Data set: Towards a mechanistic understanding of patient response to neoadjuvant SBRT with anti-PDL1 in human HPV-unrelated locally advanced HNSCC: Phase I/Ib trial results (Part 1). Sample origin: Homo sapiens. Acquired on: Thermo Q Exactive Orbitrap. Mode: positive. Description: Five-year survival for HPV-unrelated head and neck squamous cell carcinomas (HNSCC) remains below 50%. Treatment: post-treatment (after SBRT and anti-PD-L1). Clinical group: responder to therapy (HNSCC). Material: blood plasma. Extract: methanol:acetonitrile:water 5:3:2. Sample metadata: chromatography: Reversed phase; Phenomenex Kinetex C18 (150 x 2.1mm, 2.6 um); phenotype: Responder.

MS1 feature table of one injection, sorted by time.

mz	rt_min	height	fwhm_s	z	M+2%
158.081	1.93	4.6e4	5	-	-
381.167	1.93	2.1e5	2	-	-
398.193	1.93	8.5e4	4	-	-
508.340	1.93	7.6e4	6	-	-
146.980	1.94	2.5e5	2	-	-
426.225	1.94	1.4e5	2	-	-
198.149	1.94	9.6e4	3	-	-
200.164	1.94	7.7e4	2	-	-
226.180	1.95	3.4e5	2	-	-
171.149	1.95	2.8e5	4	-	-
244.191	1.95	2.5e5	2	-	-
466.316	1.95	2.0e5	2	1	-
542.323	1.95	1.6e5	4	1	-
82.638	1.95	1.4e5	3	-	-
296.146	1.95	7.9e4	7	-	-
347.206	1.95	6.9e4	2	-	-
812.615	1.95	6.6e4	10	-	-
677.550	1.95	5.1e4	2	-	-
593.157	1.95	4.8e4	5	-	-
364.233	1.95	4.8e4	3	-	-
490.199	1.95	4.7e4	2	-	-
158.154	1.95	4.6e4	5	-	-
96.045	1.95	3.8e4	2	-	-
327.180	1.95	3.1e4	3	-	-
756.552	1.95	3.3e5	7	-	-
749.587	1.95	2.8e5	9	-	-
499.348	1.95	2.5e5	6	-	-
510.355	1.95	2.5e5	6	-	-
705.582	1.95	1.8e5	8	-	-
813.682	1.95	1.7e5	9	1	-
785.651	1.95	1.7e5	8	-	-
936.541	1.95	1.7e5	2	1	-
766.573	1.95	1.3e5	10	1	-
790.558	1.95	1.2e5	9	-	-
690.562	1.95	1.1e5	5	-	-
810.595	1.95	1.0e5	10	-	-
736.574	1.95	1.0e5	7	-	-
432.310	1.95	8.8e4	2	-	-
255.206	1.95	8.5e4	3	-	-
392.228	1.95	8.2e4	2	-	-
519.243	1.95	8.2e4	2	-	-
768.552	1.95	8.1e4	11	-	-
476.276	1.95	8.0e4	3	-	-
541.225	1.95	7.2e4	1	-	-
558.385	1.95	6.9e4	3	-	-
347.221	1.95	6.6e4	1	-	-
450.321	1.95	6.4e4	2	-	-
804.550	1.95	5.9e4	5	-	-
483.343	1.95	5.4e4	2	-	-
329.195	1.95	4.9e4	1	-	-
140.071	1.95	4.2e4	5	-	-
311.221	1.95	4.0e4	4	-	-
237.872	1.95	3.7e4	3	-	-
329.232	1.95	3.7e4	5	-	-
707.539	1.95	3.4e4	2	-	-
798.563	1.95	2.8e4	4	-	-
457.183	1.96	3.4e5	2	1	-
914.559	1.96	2.7e5	2	1	-
82.639	1.96	7.5e4	4	-	-
731.605	1.96	5.7e4	8	-	-
614.776	1.96	4.6e4	5	-	-
153.127	1.96	3.9e4	5	-	-
239.118	1.97	2.7e5	3	1	-
129.091	1.97	2.0e5	2	-	-
111.045	1.97	1.6e5	1	-	-
275.148	1.97	1.5e5	2	-	-
102.055	1.97	1.4e5	4	-	-
264.268	1.97	8.2e4	2	-	-
514.358	1.97	8.1e4	2	-	-
227.200	1.97	7.1e4	4	-	-
470.332	1.97	6.1e4	2	-	-
189.112	1.97	5.8e4	2	-	-
722.558	1.97	5.3e4	5	-	-
255.159	1.97	4.6e4	4	-	-
796.582	1.97	4.3e4	10	-	-
165.127	1.97	4.1e4	2	-	-
813.617	1.97	3.3e4	4	-	-
770.564	1.97	3.1e4	6	-	-
449.308	1.97	2.9e4	3	-	-
342.263	1.97	2.2e5	3	1	-
733.556	1.97	1.7e5	9	-	-
241.107	1.97	1.6e5	2	-	-
676.546	1.97	1.4e5	9	-	-
230.248	1.97	1.4e5	2	-	-
302.214	1.97	1.2e5	2	-	-
256.190	1.97	1.1e5	3	-	-
193.122	1.97	1.0e5	3	-	-
297.167	1.97	8.9e4	2	-	-
717.589	1.97	6.0e4	6	-	-
292.175	1.97	5.9e4	1	-	-
572.371	1.97	5.8e4	5	-	-
205.122	1.97	5.4e4	5	-	-
213.148	1.97	5.4e4	3	-	-
177.091	1.97	5.1e4	3	-	-
225.148	1.97	4.1e4	2	-	-
217.122	1.98	5.2e4	4	-	-
594.311	1.98	4.6e4	2	-	-
742.536	1.98	2.1e4	5	-	-
277.128	1.99	1.2e5	2	-	-
240.232	1.99	1.1e5	5	-	-
214.180	1.99	7.5e4	3	-	-
227.164	1.99	7.0e4	2	-	-
136.076	1.99	5.1e4	4	-	-
89.069	1.99	4.6e4	4	-	-
115.076	1.99	4.6e4	3	-	-
183.149	1.99	3.5e4	1	-	-
450.269	1.99	2.9e4	2	-	-
103.131	1.99	2.7e4	3	-	-
156.138	1.99	2.9e5	2	-	-
502.292	1.99	2.2e5	3	1	-
83.040	1.99	1.7e5	6	-	-
105.043	1.99	1.5e5	4	-	-
343.285	1.99	1.2e5	6	2	-
368.279	1.99	8.3e4	2	-	-
322.186	1.99	8.3e4	2	-	-
85.068	1.99	8.3e4	3	-	-
750.589	1.99	7.0e4	7	-	-
203.091	1.99	6.1e4	2	-	-
342.277	1.99	6.0e4	3	-	-
494.297	1.99	5.9e4	2	-	-
185.117	1.99	5.4e4	2	-	-
209.153	1.99	5.0e4	5	-	-
616.426	1.99	4.5e4	1	-	-
155.143	1.99	4.2e4	3	-	-
550.386	1.99	4.0e4	4	-	-
281.247	1.99	3.9e4	3	-	-
201.148	1.99	3.7e4	2	-	-
240.180	1.99	3.6e4	3	-	-
157.050	1.99	3.5e4	2	-	-
99.081	1.99	3.5e4	4	-	-
272.258	1.99	3.4e4	2	-	-
660.451	1.99	3.4e4	2	-	-
774.562	1.99	3.3e4	4	-	-
833.586	1.99	3.3e4	3	-	-
811.601	1.99	3.3e4	3	-	-
769.555	1.99	3.2e4	10	-	-
745.556	1.99	3.1e4	3	-	-
118.123	1.99	3.1e4	3	-	-
752.556	1.99	2.9e4	3	-	-
814.628	1.99	2.5e4	3	-	-
610.183	1.99	2.4e4	2	-	-
529.263	2.00	3.2e4	2	-	-
798.597	2.00	2.7e4	5	-	-
773.587	2.01	2.9e5	10	-	-
788.610	2.01	2.8e5	10	1	9
546.355	2.01	2.7e5	4	1	-
344.279	2.01	2.0e5	1	1	-
403.233	2.01	1.8e5	1	-	-
420.259	2.01	1.5e5	1	1	-
356.279	2.01	1.3e5	2	-	-
353.229	2.01	1.3e5	2	1	-
254.248	2.01	1.1e5	3	-	-
485.214	2.01	7.3e4	1	-	-
832.583	2.01	7.1e4	7	-	-
277.216	2.01	7.1e4	1	-	-
376.305	2.01	6.8e4	2	-	-
348.274	2.01	6.1e4	2	-	-
327.216	2.01	6.1e4	2	-	-
270.206	2.01	5.5e4	1	-	-
942.588	2.01	4.8e4	1	-	-
448.305	2.01	4.4e4	2	-	-
197.165	2.01	3.7e4	4	-	-
271.190	2.01	3.1e4	1	-	-
136.022	2.01	3.0e4	2	-	-
707.538	2.01	2.8e4	2	-	-
434.303	2.01	2.7e4	2	-	-
725.555	2.01	2.5e4	3	-	-
792.588	2.01	2.5e4	7	-	-
766.537	2.01	2.2e4	2	-	-
172.133	2.01	2.0e4	2	-	-
230.248	2.02	1.8e5	2	-	-
163.075	2.02	6.3e4	3	-	-
834.593	2.02	3.1e4	5	-	-
342.779	2.02	2.2e4	3	-	-
223.169	2.02	2.2e4	2	-	-
69.071	2.02	1.9e4	4	-	-
622.343	2.03	2.1e5	2	1	-
228.268	2.03	7.2e4	2	-	-
627.298	2.03	6.2e4	2	-	-
587.306	2.03	5.0e4	2	-	-
732.606	2.03	1.2e4	3	-	-
526.292	2.03	2.7e5	4	1	-
571.899	2.03	1.0e5	5	-	-
211.169	2.03	3.1e4	5	-	-
472.348	2.03	1.7e4	3	-	-
516.374	2.03	1.6e4	2	-	-
228.196	2.04	3.5e5	2	1	-
597.288	2.04	3.0e5	3	1	-
620.364	2.04	1.5e5	3	1	-
264.090	2.04	7.1e4	3	-	-
225.060	2.04	6.5e4	2	-	-
191.164	2.04	3.8e4	3	-	-
557.295	2.04	3.6e4	1	-	-
613.261	2.04	3.5e4	1	-	-
233.111	2.04	2.9e4	3	-	-
358.295	2.04	2.7e4	2	-	-
330.246	2.04	2.6e4	2	-	-
384.295	2.04	2.6e4	2	-	-
224.067	2.04	2.6e4	4	-	-
193.159	2.04	2.4e4	3	-	-
455.296	2.04	2.0e4	3	-	-
428.321	2.04	1.9e4	3	-	-
207.033	2.04	1.9e4	4	-	-
231.138	2.04	1.5e4	2	-	-
830.563	2.04	1.3e4	2	-	-
370.295	2.05	8.1e4	3	-	-
750.390	2.05	2.9e4	3	-	-
70.066	2.05	9.1e3	5	-	-
279.093	2.07	2.4e5	2	1	-
526.264	2.07	1.4e5	2	1	-
432.310	2.07	1.4e5	3	1	-
463.232	2.07	1.1e5	2	1	-
269.259	2.07	1.1e5	2	1	-
478.292	2.07	9.0e4	3	1	-
268.263	2.07	7.0e4	2	-	-
454.292	2.07	6.4e4	6	-	-
591.317	2.07	6.0e4	2	-	-
452.277	2.07	5.6e4	3	1	-
232.154	2.07	5.6e4	3	-	-
414.300	2.07	5.5e4	3	1	-
82.639	2.07	5.0e4	2	-	-
217.104	2.07	4.9e4	3	-	-
170.154	2.07	4.9e4	2	-	-
192.138	2.07	4.4e4	2	-	-
302.305	2.07	4.0e4	1	-	-
109.065	2.07	3.8e4	3	-	-
85.068	2.07	3.6e4	2	-	-
177.164	2.07	3.6e4	3	-	-
467.348	2.07	3.3e4	2	-	-
209.117	2.07	2.9e4	2	-	-
283.238	2.07	2.7e4	7	-	-
195.174	2.07	2.4e4	2	-	-
483.327	2.07	2.4e4	4	-	-
87.045	2.07	2.3e4	3	-	-
815.692	2.07	2.2e4	4	-	-
750.542	2.07	2.1e4	2	-	-
173.078	2.07	1.8e4	3	-	-
740.521	2.07	1.4e4	3	-	-
153.127	2.07	1.3e4	3	-	-
472.303	2.07	1.3e4	2	-	-
285.206	2.07	1.2e4	3	-	-
110.522	2.07	1.2e4	4	-	-
207.174	2.07	1.2e4	5	-	-
174.128	2.07	1.2e4	3	-	-
771.570	2.07	1.2e4	2	-	-
755.541	2.07	1.1e4	4	-	-
205.122	2.07	1.0e4	2	-	-
788.670	2.07	1.0e4	3	-	-
650.374	2.07	2.9e5	2	1	11
450.321	2.07	2.7e5	2	1	-
655.329	2.07	1.1e5	2	1	-
251.128	2.07	7.6e4	2	-	-
678.405	2.07	6.4e4	1	-	-
357.279	2.07	3.7e4	1	-	-
103.132	2.07	1.8e4	3	-	-
112.018	2.07	1.6e4	3	-	-
800.613	2.07	1.5e4	4	-	-
213.185	2.07	1.5e4	4	-	-
225.148	2.07	1.4e4	3	-	-
136.112	2.07	1.3e4	2	-	-
531.220	2.07	1.3e4	2	-	-
768.583	2.07	1.1e4	4	-	-
130.533	2.07	1.0e4	5	-	-
165.091	2.07	1.0e4	6	-	-
100.113	2.07	9.7e3	4	-	-
615.337	2.08	4.4e4	2	-	-
177.091	2.08	2.6e4	2	-	-
778.421	2.08	8.8e4	3	1	-
327.008	2.08	5.3e4	1	-	-
329.005	2.08	4.2e4	2	-	-
311.185	2.08	3.0e4	2	-	-
783.376	2.08	2.8e4	3	-	-
331.002	2.08	1.8e4	1	-	-
83.082	2.08	1.6e4	4	-	-
270.315	2.08	1.3e4	3	-	-
747.605	2.08	1.2e4	5	-	-
743.540	2.08	9.6e3	7	-	-
114.063	2.08	8.0e3	5	-	-
158.154	2.11	3.4e5	3	-	-
387.192	2.11	2.9e4	3	-	-
305.222	2.11	2.7e4	3	-	-
487.341	2.11	1.3e4	2	-	-
432.238	2.11	2.7e5	2	1	4
502.292	2.11	2.1e5	5	1	6
460.269	2.11	1.7e5	2	1	-
119.086	2.11	3.4e4	4	-	-
177.055	2.11	3.0e4	2	-	-
85.068	2.11	2.8e4	3	-	-
282.279	2.11	2.1e4	7	-	-
462.306	2.11	1.3e4	3	-	-
129.139	2.11	1.3e4	4	-	-
112.896	2.11	1.2e4	9	-	-
438.197	2.11	1.1e4	5	-	-
488.300	2.11	9.4e3	2	-	-
223.096	2.11	8.9e3	3	-	-
144.138	2.11	8.5e3	10	-	-
300.289	2.11	8.3e3	3	-	-
737.578	2.11	7.7e3	4	-	-
140.068	2.11	7.5e3	4	-	-
135.003	2.11	7.2e3	2	-	-
299.149	2.11	6.8e3	5	-	-
225.139	2.11	6.3e3	5	-	-
127.112	2.11	6.1e3	7	-	-
342.336	2.11	5.2e3	6	-	-
225.196	2.12	4.4e4	5	1	-
453.167	2.12	2.8e4	2	-	-
82.639	2.12	2.7e4	2	-	-
295.190	2.12	2.7e4	2	-	-
172.169	2.12	2.4e4	3	-	-
368.425	2.12	1.5e4	15	-	-
391.284	2.12	6.2e3	8	-	-
330.227	2.12	5.4e3	2	-	-
286.143	2.13	1.9e5	3	1	-
678.405	2.13	6.1e4	3	1	-
836.462	2.13	2.1e4	2	-	-
634.379	2.13	1.7e4	2	-	-
357.278	2.13	1.6e4	3	-	-
524.274	2.13	9.5e3	5	-	-
683.360	2.14	3.3e4	3	1	-
372.310	2.14	3.2e4	3	-	-
789.425	2.14	1.7e4	2	-	-
240.196	2.14	7.2e3	2	-	-
806.452	2.14	8.4e4	2	1	11
304.300	2.14	6.7e4	3	1	-
811.407	2.14	4.4e4	2	1	-
72.069	2.14	4.1e4	2	-	-
112.076	2.14	2.4e4	3	-	-
585.270	2.14	2.2e4	2	-	-
834.482	2.14	8.7e3	2	-	-
792.553	2.14	8.3e3	6	-	-
179.106	2.14	7.2e3	3	-	-
212.201	2.15	1.1e5	3	1	-
437.193	2.15	4.1e4	6	-	-
184.170	2.15	3.0e4	2	-	-
281.138	2.15	1.9e4	4	-	-
258.279	2.15	1.2e4	3	-	-
137.132	2.15	8.7e3	4	-	-
81.071	2.15	6.2e3	5	-	-
418.243	2.18	7.9e4	3	1	-
398.326	2.18	3.4e4	3	1	-
401.217	2.18	3.1e4	3	-	-
864.494	2.18	2.3e4	3	1	-
423.198	2.18	2.2e4	3	-	-
869.449	2.18	1.9e4	3	1	-
122.925	2.18	1.2e4	4	-	-
106.951	2.18	7.8e3	3	-	-
96.922	2.18	6.4e3	7	-	-
174.128	2.18	5.4e3	3	-	-
279.232	2.18	4.5e3	3	-	-
256.300	2.19	1.6e5	3	1	-
448.342	2.19	1.5e4	3	-	-
302.232	2.19	1.3e4	3	-	-
170.096	2.19	1.1e4	4	-	-
285.206	2.19	1.0e4	3	-	-
296.294	2.19	8.8e3	9	-	-
307.188	2.19	6.9e3	3	-	-
279.207	2.19	1.5e4	2	-	-
83.486	2.21	6.6e3	5	-	-
424.342	2.22	9.8e4	3	1	-
352.357	2.22	9.2e4	5	1	-
357.278	2.22	4.7e4	2	1	-
298.347	2.22	1.3e4	3	-	-
325.321	2.22	1.2e4	3	-	-
309.206	2.22	1.2e4	2	-	-
195.101	2.22	9.4e3	3	-	-
281.165	2.23	3.8e4	3	1	-
616.176	2.23	9.4e3	7	-	-
429.373	2.23	5.6e3	4	-	-
604.332	2.23	9.4e4	2	1	-
354.285	2.23	1.2e4	3	-	-
625.261	2.23	1.0e4	2	-	-
141.091	2.23	3.8e3	3	-	-
609.287	2.24	4.6e4	2	1	-
186.185	2.24	6.8e3	3	-	-
75.064	2.24	5.4e3	4	-	-
83.487	2.25	1.0e4	3	-	-
101.108	2.25	6.5e3	3	-	-
162.085	2.25	5.3e3	4	-	-
133.086	2.25	4.9e3	3	-	-
73.049	2.26	5.2e3	3	-	-
451.230	2.27	3.2e5	3	1	6
429.248	2.27	1.9e5	3	1	-
474.306	2.27	1.2e5	2	1	-
467.204	2.27	5.0e4	2	-	-
98.985	2.27	1.2e4	3	-	-
211.109	2.27	1.1e4	2	-	-
209.154	2.27	9.1e3	10	-	-
831.568	2.27	8.1e3	9	-	-
267.172	2.28	5.4e4	3	-	-
85.068	2.28	1.1e4	8	-	-
147.056	2.29	6.1e3	6	-	-
85.062	2.29	5.8e3	4	-	-
167.101	2.29	5.7e3	3	-	-
118.050	2.29	1.0e5	9	-	-
101.043	2.29	5.9e4	30	-	-
83.487	2.29	1.5e4	3	-	-
232.985	2.29	1.4e4	9	-	-
366.373	2.29	1.2e4	7	-	-
128.045	2.29	9.9e3	5	-	-
235.169	2.29	9.8e3	3	-	-
